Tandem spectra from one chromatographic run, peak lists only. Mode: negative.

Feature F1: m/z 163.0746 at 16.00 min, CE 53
No.|peak_mz|INTENSITY
1|163.075|1000
2|100.058|975
3|145.051|288
4|111.906|191
5|91.020|178
6|86.046|165
7|56.967|153

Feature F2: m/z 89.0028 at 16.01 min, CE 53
No.|peak_mz|INTENSITY
1|71.014|1000
2|87.009|660
3|72.993|203

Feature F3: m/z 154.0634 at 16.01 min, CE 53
No.|peak_mz|INTENSITY
1|94.050|1000
2|79.852|521
3|51.588|454
4|70.413|407
5|56.502|406
6|52.792|386

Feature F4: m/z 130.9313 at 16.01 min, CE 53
No.|peak_mz|INTENSITY
1|102.990|1000
2|122.252|713
3|64.499|690
4|55.650|643
5|62.584|638
6|53.005|596

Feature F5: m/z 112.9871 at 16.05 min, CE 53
No.|peak_mz|INTENSITY
1|68.996|1000
2|112.987|57
3|58.911|41
4|52.052|41

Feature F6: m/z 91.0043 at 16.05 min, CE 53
No.|peak_mz|INTENSITY
1|66.804|1000
2|71.181|975
3|86.781|960
4|75.262|914
5|53.074|872

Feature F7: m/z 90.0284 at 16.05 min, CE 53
No.|peak_mz|INTENSITY
1|90.028|1000
2|71.689|36
3|78.964|36
4|87.298|35
5|82.133|35
6|50.704|34

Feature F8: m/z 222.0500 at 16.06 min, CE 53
No.|peak_mz|INTENSITY
1|154.063|1000
2|93.047|668
3|190.707|154
4|78.277|148
5|128.011|147
6|106.165|136
7|69.136|133
8|57.660|129
9|66.660|117

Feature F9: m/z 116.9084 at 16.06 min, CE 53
No.|peak_mz|INTENSITY
1|99.927|1000
2|73.030|555
3|52.951|293

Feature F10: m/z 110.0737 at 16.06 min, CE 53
No.|peak_mz|INTENSITY
1|110.074|1000
2|80.038|364
3|91.975|293
4|90.547|177
5|72.215|151
6|60.558|144

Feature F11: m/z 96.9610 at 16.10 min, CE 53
No.|peak_mz|INTENSITY
1|96.961|1000
2|79.958|295
3|78.959|40
4|86.238|14
5|71.726|13
6|84.720|13
7|80.175|13
8|51.706|12

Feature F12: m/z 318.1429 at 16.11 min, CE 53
No.|peak_mz|INTENSITY
1|154.064|1000
2|163.075|970
3|93.047|509
4|279.931|334
5|207.193|324
6|118.868|294

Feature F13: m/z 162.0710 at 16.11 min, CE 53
No.|peak_mz|INTENSITY
1|162.070|1000
2|99.054|671
3|144.048|427
4|100.057|335
5|99.060|298
6|72.035|222
7|70.042|153
8|118.125|148
9|117.078|147

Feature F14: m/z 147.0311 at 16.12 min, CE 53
No.|peak_mz|INTENSITY
1|87.010|1000
2|85.030|960
3|147.031|911
4|98.936|527

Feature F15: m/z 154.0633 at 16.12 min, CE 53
No.|peak_mz|INTENSITY
1|93.047|1000
2|91.975|456
3|139.042|405
4|139.068|271
5|94.050|208
6|67.030|207

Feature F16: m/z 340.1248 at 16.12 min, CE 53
No.|peak_mz|INTENSITY
1|154.063|1000
2|163.075|916
3|93.047|765
4|91.972|478
5|100.058|472
6|332.358|428
7|264.048|401
8|173.162|391
9|184.079|361
10|69.092|341

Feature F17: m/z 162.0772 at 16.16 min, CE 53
No.|peak_mz|INTENSITY
1|99.054|1000
2|100.058|539
3|99.061|502
4|72.035|321
5|144.047|290
6|86.046|222
7|87.054|219
8|75.013|207
9|156.012|186

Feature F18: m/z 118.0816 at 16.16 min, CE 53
No.|peak_mz|INTENSITY
1|118.082|1000
2|74.025|835
3|72.009|460
4|111.074|352

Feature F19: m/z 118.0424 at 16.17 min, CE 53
No.|peak_mz|INTENSITY
1|74.025|1000
2|118.043|994
3|85.919|577

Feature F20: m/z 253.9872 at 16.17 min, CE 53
No.|peak_mz|INTENSITY
1|91.976|1000
2|209.997|708
3|93.047|640
4|81.046|605
5|122.890|514
6|71.898|447
7|81.037|446
8|55.023|387

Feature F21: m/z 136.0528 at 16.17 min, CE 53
No.|peak_mz|INTENSITY
1|118.043|1000
2|136.052|507
3|93.047|374
4|132.943|339

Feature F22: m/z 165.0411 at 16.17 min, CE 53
No.|peak_mz|INTENSITY
1|75.009|1000
2|133.119|372
3|165.042|355
4|63.064|310

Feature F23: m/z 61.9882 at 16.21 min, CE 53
No.|peak_mz|INTENSITY
1|61.988|1000

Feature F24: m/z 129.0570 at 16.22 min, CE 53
No.|peak_mz|INTENSITY
1|84.944|1000
2|104.176|280
3|53.603|280
4|58.911|274
5|93.839|273
6|85.342|272
7|57.169|253
8|94.304|251
9|86.407|250
10|91.444|240
11|56.627|237
12|51.536|235

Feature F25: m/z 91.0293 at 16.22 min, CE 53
No.|peak_mz|INTENSITY
1|91.029|1000
2|85.193|260
3|74.919|250
4|68.472|238
5|70.712|234
6|67.758|230
7|51.554|214
8|52.601|212
9|71.557|208
10|55.885|202

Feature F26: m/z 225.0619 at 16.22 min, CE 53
No.|peak_mz|INTENSITY
1|148.907|1000
2|175.963|854
3|91.975|853
4|155.951|835

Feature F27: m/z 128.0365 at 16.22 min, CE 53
No.|peak_mz|INTENSITY
1|128.037|1000
2|99.048|577
3|66.926|448
4|78.002|429
5|75.904|416

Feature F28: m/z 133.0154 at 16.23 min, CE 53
No.|peak_mz|INTENSITY
1|115.005|1000
2|133.016|456
3|127.104|455
4|71.014|416

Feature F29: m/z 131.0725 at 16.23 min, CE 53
No.|peak_mz|INTENSITY
1|85.067|1000
2|131.073|546
3|102.989|416
4|59.973|334

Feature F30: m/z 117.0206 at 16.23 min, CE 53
No.|peak_mz|INTENSITY
1|99.927|1000
2|73.030|383
3|59.014|281

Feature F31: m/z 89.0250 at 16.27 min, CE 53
No.|peak_mz|INTENSITY
1|89.025|1000
2|71.014|26
3|87.009|22

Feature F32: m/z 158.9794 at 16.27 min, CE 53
No.|peak_mz|INTENSITY
1|102.990|1000
2|130.985|597
3|65.992|260
4|90.531|246
5|126.317|246
6|91.400|219
7|51.380|218
8|91.535|216
9|55.427|210
10|53.760|198

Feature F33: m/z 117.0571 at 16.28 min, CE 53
No.|peak_mz|INTENSITY
1|73.030|1000
2|99.927|914
3|117.057|591
4|78.913|363

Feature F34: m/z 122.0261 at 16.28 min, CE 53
No.|peak_mz|INTENSITY
1|94.031|1000
2|122.027|919
3|102.307|632
4|112.444|608
5|75.004|552
6|86.213|535
7|90.635|508
8|66.455|478
9|89.334|438

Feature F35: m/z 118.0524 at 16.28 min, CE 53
No.|peak_mz|INTENSITY
1|74.025|1000
2|81.880|523
3|72.009|507

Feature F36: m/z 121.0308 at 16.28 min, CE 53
No.|peak_mz|INTENSITY
1|121.031|1000
2|83.436|155
3|50.940|148
4|58.829|140
5|62.853|139

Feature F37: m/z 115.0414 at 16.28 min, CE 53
No.|peak_mz|INTENSITY
1|91.975|1000
2|69.286|701
3|98.014|678
4|63.152|672
5|95.887|650
6|50.577|550

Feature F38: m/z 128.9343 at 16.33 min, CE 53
No.|peak_mz|INTENSITY
1|84.944|1000
2|106.523|462
3|93.268|455
4|127.163|433
5|89.213|385
6|103.755|359
7|106.919|355
8|84.638|352
9|93.600|352
10|61.637|348
11|62.560|313

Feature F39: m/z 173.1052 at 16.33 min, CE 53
No.|peak_mz|INTENSITY
1|131.084|1000
2|154.948|105
3|173.105|90
4|97.855|43

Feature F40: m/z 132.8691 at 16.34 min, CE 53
No.|peak_mz|INTENSITY
1|132.869|1000
2|62.166|376
3|91.393|364
4|81.634|323
5|52.301|291

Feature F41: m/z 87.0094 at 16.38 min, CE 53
No.|peak_mz|INTENSITY
1|87.009|1000
2|83.827|209
3|59.014|182

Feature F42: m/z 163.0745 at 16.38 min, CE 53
No.|peak_mz|INTENSITY
1|100.058|1000
2|163.075|906
3|72.034|274
4|145.052|244
5|87.054|192
6|86.046|167
7|160.992|125
8|112.872|115
9|137.102|111
10|75.013|95

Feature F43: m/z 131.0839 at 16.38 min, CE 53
No.|peak_mz|INTENSITY
1|131.084|1000
2|85.066|144
3|82.998|62
4|129.162|61

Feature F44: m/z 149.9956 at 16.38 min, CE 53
No.|peak_mz|INTENSITY
1|149.995|1000
2|86.775|824
3|114.338|809
4|81.193|782
5|108.394|768
6|83.378|752
7|106.169|716
8|65.969|675

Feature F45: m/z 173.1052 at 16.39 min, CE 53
No.|peak_mz|INTENSITY
1|132.088|1000
2|61.988|982
3|131.084|415
4|116.630|67
5|65.444|63
6|70.307|63
7|52.288|55
8|53.512|55

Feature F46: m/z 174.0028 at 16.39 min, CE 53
No.|peak_mz|INTENSITY
1|132.088|1000
2|61.988|806
3|131.084|410
4|72.997|63
5|62.997|58
6|53.936|52

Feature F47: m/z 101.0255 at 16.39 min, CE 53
No.|peak_mz|INTENSITY
1|91.975|1000
2|73.030|845
3|72.964|685
4|87.366|683
5|58.175|655
6|84.252|646
7|62.203|626
8|84.339|620
9|71.136|610

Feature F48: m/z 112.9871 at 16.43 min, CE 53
No.|peak_mz|INTENSITY
1|68.996|1000
2|82.550|70
3|87.185|68
4|76.587|66
5|59.289|66
6|77.522|61
7|51.356|60
8|81.980|60

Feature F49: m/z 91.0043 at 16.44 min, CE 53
No.|peak_mz|INTENSITY
1|69.983|1000
2|52.983|965
3|53.844|824

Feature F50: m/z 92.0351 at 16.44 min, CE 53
No.|peak_mz|INTENSITY
1|92.035|1000
2|63.588|38
3|67.486|38

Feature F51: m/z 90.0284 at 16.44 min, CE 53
No.|peak_mz|INTENSITY
1|90.029|1000
2|74.362|43
3|61.382|40
4|88.013|40
5|61.691|38

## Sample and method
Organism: Rattus norvegicus
MS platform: Thermo Q Exactive Orbitrap
Study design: Untargeted serum metabolomics of rats tested the effect of chronic social isolation, a depression model, and of chronic fluoxetine treatment. Group-housed control and isolated rats received fluoxetine or saline vehicle for 3 weeks.
Treatment: vehicle (saline)
Health: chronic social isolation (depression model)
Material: serum
Time: 3 weeks treatment
Run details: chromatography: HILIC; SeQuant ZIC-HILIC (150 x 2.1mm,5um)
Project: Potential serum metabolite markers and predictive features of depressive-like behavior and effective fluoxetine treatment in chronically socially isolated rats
